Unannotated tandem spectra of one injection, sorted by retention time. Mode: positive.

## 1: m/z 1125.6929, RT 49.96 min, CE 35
mz,intensity
995.6448,7
996.6362,4
1038.7019,3
1066.6545,100
1067.6464,61
1096.6609,4
1106.6750,23
1107.6638,16

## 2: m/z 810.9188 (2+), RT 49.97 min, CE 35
mz,intensity
666.0905,14
680.0732,51
680.9203,6
722.4124,8
723.0272,7
727.6891,4
736.5754,100
737.4659,7
788.1298,18
793.5577,9
801.7672,3
994.4830,4
1065.4878,8
1066.5144,4
1164.5542,17
1165.5887,8
1221.6151,7
1222.5983,5

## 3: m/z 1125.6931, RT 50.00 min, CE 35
mz,intensity
995.7173,5
996.6416,5
1039.6471,4
1066.6299,100
1067.6511,74
1096.6870,3
1106.6407,22
1107.6868,19

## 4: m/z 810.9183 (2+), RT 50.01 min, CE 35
mz,intensity
666.1185,16
679.8599,36
680.5443,25
722.6210,15
727.7188,5
736.6094,100
737.4624,7
788.0928,19
792.7615,3
793.5617,8
801.7310,3
994.4854,4
1065.4761,8
1164.5485,17
1165.5896,10
1221.5669,8
1222.5983,5

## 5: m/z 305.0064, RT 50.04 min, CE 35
mz,intensity
91.0956,100
133.0430,20
171.1693,18
220.9891,6
232.9249,54
245.9579,5
246.9305,9
247.9391,16
253.3062,14
260.0285,8
264.0899,16
275.1302,7
277.1624,19
286.2296,16
291.2704,24

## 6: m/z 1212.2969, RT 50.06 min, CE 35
mz,intensity
813.3492,52
830.4841,100
1148.3813,83

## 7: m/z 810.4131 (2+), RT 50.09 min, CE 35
mz,intensity
666.1275,25
680.0568,86
680.9394,7
722.4417,16
723.0844,9
727.7114,6
736.3883,100
737.0025,69
788.1324,30
793.5920,14
801.5871,5
994.4630,6
1065.5521,11
1066.5443,7
1164.5339,25
1165.5583,16
1221.5208,11
1222.5868,8

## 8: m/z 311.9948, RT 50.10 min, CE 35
mz,intensity
177.0382,6
179.0375,3
203.9980,21
206.0901,10
209.0710,4
210.0735,7
211.1109,6
242.0636,3
246.0112,65
247.0648,13
248.0821,31
249.1539,5
269.9362,55
283.3389,8
284.0229,100

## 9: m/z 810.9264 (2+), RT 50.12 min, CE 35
mz,intensity
665.8665,12
666.5020,12
680.0936,81
681.0352,7
722.6495,22
727.7824,8
736.3840,100
737.0091,75
787.9134,20
788.5984,12
793.1102,12
994.4517,6
1065.4666,12
1066.4835,6
1164.5096,30
1165.5753,15
1221.5685,11
1222.6013,7

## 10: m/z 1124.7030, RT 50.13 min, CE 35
mz,intensity
994.6609,8
995.6627,7
1037.6932,3
1038.6863,4
1065.6935,97
1066.6473,100
1095.6904,3
1096.6654,4
1105.7078,23
1106.6843,27

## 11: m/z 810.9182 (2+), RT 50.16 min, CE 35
mz,intensity
666.0634,13
679.8444,30
680.5323,25
722.6803,13
727.7148,6
736.5774,100
737.4013,8
788.1871,17
793.2126,8
794.0162,4
801.7341,4
994.4749,4
1065.5240,7
1066.4902,4
1164.5609,16
1165.5537,9
1221.5472,7
1222.5814,4

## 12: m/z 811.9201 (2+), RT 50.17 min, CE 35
mz,intensity
666.2347,14
666.9869,8
680.2879,56
681.0842,35
722.7945,11
723.4891,14
736.8115,100
737.5382,82
788.6478,26
793.7817,14
794.6068,6
802.2949,9
1066.5654,8
1164.5430,9
1165.5795,22
1166.6003,14
1222.5620,9
1223.5907,7

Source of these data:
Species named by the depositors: Eucalyptus camaldulensis
MS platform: LTQ-FT (Thermo Fisher Scientific)
Sample: isolate: KDRI2022_SE32_EC0001; organism: Eucalyptus camaldulensis; tissue: leaf
Title: Eucalyptus camaldulensis leaf metabolite analysis
Repository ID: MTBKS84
